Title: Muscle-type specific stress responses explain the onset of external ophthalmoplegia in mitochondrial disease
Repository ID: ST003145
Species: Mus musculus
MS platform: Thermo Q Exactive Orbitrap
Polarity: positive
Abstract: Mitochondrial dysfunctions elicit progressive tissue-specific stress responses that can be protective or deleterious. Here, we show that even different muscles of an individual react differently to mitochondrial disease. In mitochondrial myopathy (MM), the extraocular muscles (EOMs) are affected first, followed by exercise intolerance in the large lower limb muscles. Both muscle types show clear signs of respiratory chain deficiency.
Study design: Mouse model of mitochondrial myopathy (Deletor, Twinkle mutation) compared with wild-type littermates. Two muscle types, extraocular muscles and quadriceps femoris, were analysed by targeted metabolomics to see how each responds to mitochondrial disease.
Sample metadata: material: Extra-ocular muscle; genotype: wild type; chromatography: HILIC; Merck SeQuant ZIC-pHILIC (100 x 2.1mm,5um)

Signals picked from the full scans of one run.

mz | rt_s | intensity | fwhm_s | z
76.039 | 678 | 5.9e6 | 5 | -
173.021 | 679 | 2.3e7 | 10 | 1
98.984 | 679 | 2.9e6 | 10 | -
195.003 | 679 | 2.3e6 | 13 | -
106.050 | 681 | 1.2e7 | 5 | 1
489.114 | 681 | 8.9e6 | 10 | 1
74.096 | 681 | 7.7e6 | 13 | -
60.081 | 681 | 2.9e6 | 5 | -
276.119 | 682 | 2.4e6 | 10 | 1
88.112 | 682 | 2.3e6 | 8 | -
212.095 | 683 | 2.5e7 | 34 | 1
76.039 | 683 | 1.3e7 | 10 | 1
59.061 | 684 | 2.9e6 | 46 | 1
325.043 | 684 | 2.7e6 | 12 | 1
159.076 | 686 | 2.1e7 | 6 | 1
158.154 | 686 | 8.6e6 | 6 | -
156.077 | 686 | 5.6e6 | 6 | -
170.092 | 687 | 2.5e6 | 43 | -
176.103 | 689 | 6.1e7 | 12 | 1
102.128 | 689 | 3.5e6 | 4 | -
74.096 | 690 | 8.4e6 | 15 | -
88.112 | 690 | 5.0e6 | 9 | 1
83.060 | 690 | 2.9e6 | 15 | -
198.085 | 692 | 3.7e6 | 9 | 1
132.077 | 693 | 1.2e8 | 8 | -
137.046 | 693 | 6.1e6 | 5 | -
365.105 | 694 | 5.1e6 | 21 | 1
360.150 | 694 | 4.2e6 | 21 | 1
114.066 | 694 | 2.6e6 | 23 | -
106.086 | 696 | 1.5e7 | 17 | -
102.128 | 696 | 3.2e6 | 14 | 1
168.044 | 696 | 2.6e6 | 12 | 1
156.077 | 697 | 1.2e7 | 21 | -
118.061 | 697 | 8.2e6 | 8 | 1
241.129 | 697 | 7.3e6 | 12 | 1
137.046 | 698 | 3.1e7 | 6 | -
349.054 | 701 | 8.5e7 | 13 | 1
137.046 | 701 | 3.4e7 | 8 | 1
106.086 | 701 | 4.7e6 | 8 | -
697.101 | 701 | 3.7e6 | 9 | 1
371.036 | 703 | 2.6e7 | 14 | 1
158.154 | 706 | 7.8e7 | 13 | 1
146.118 | 706 | 8.0e6 | 8 | 1
393.018 | 706 | 6.6e6 | 15 | 1
64.016 | 706 | 3.7e6 | 11 | -
399.144 | 708 | 3.8e6 | 23 | 1
234.077 | 708 | 3.6e6 | 27 | 1
158.154 | 711 | 8.2e7 | 5 | 1
146.118 | 711 | 8.5e6 | 12 | 1
142.026 | 711 | 2.4e6 | 12 | -
62.982 | 712 | 6.0e6 | 5 | -
128.953 | 713 | 2.0e7 | 7 | -
168.946 | 714 | 3.9e6 | 7 | -
83.060 | 716 | 2.4e6 | 9 | -
64.016 | 717 | 6.3e6 | 11 | -
142.948 | 719 | 4.7e6 | 5 | -
62.982 | 723 | 1.1e7 | 7 | -
64.016 | 723 | 9.3e6 | 7 | -
178.993 | 723 | 4.0e6 | 11 | 1
114.066 | 723 | 3.3e6 | 9 | -
156.077 | 724 | 1.4e7 | 16 | 1
142.948 | 724 | 1.4e7 | 6 | -
200.975 | 724 | 2.3e6 | 11 | 1
283.019 | 727 | 3.5e6 | 20 | 1
118.086 | 728 | 2.1e7 | 56 | -
164.930 | 728 | 2.0e7 | 28 | -
142.948 | 728 | 1.8e7 | 18 | -
156.077 | 728 | 1.4e7 | 5 | -
74.096 | 728 | 1.3e7 | 18 | -
114.066 | 728 | 3.7e6 | 16 | -
83.060 | 728 | 3.6e6 | 12 | -
262.907 | 728 | 3.0e6 | 20 | -
106.972 | 728 | 2.5e6 | 13 | -
59.061 | 728 | 2.4e6 | 14 | -
62.982 | 734 | 1.5e7 | 8 | -
64.016 | 734 | 1.0e7 | 7 | 1
156.077 | 734 | 9.3e6 | 6 | -
186.912 | 734 | 8.8e6 | 28 | -
266.897 | 735 | 3.1e6 | 23 | -
158.154 | 738 | 1.8e7 | 8 | -
64.016 | 738 | 1.0e7 | 9 | -
156.077 | 738 | 8.2e6 | 8 | -
204.922 | 738 | 6.7e6 | 27 | -
132.077 | 739 | 2.2e7 | 5 | 1
62.982 | 739 | 1.5e7 | 19 | -
74.096 | 739 | 8.1e6 | 11 | -
274.910 | 739 | 6.5e6 | 35 | -
226.904 | 739 | 6.2e6 | 27 | -
83.060 | 739 | 2.4e6 | 14 | -
106.972 | 739 | 2.4e6 | 8 | -
340.882 | 739 | 2.3e6 | 33 | 1
203.053 | 744 | 4.4e6 | 14 | 1
128.953 | 745 | 6.2e7 | 33 | -
168.946 | 745 | 1.4e7 | 30 | 1
296.918 | 745 | 2.9e6 | 35 | -
234.918 | 746 | 8.7e6 | 36 | 1
106.972 | 747 | 2.3e6 | 11 | -
62.982 | 748 | 1.4e7 | 8 | -
64.016 | 748 | 1.0e7 | 8 | -
156.077 | 752 | 8.2e6 | 12 | -
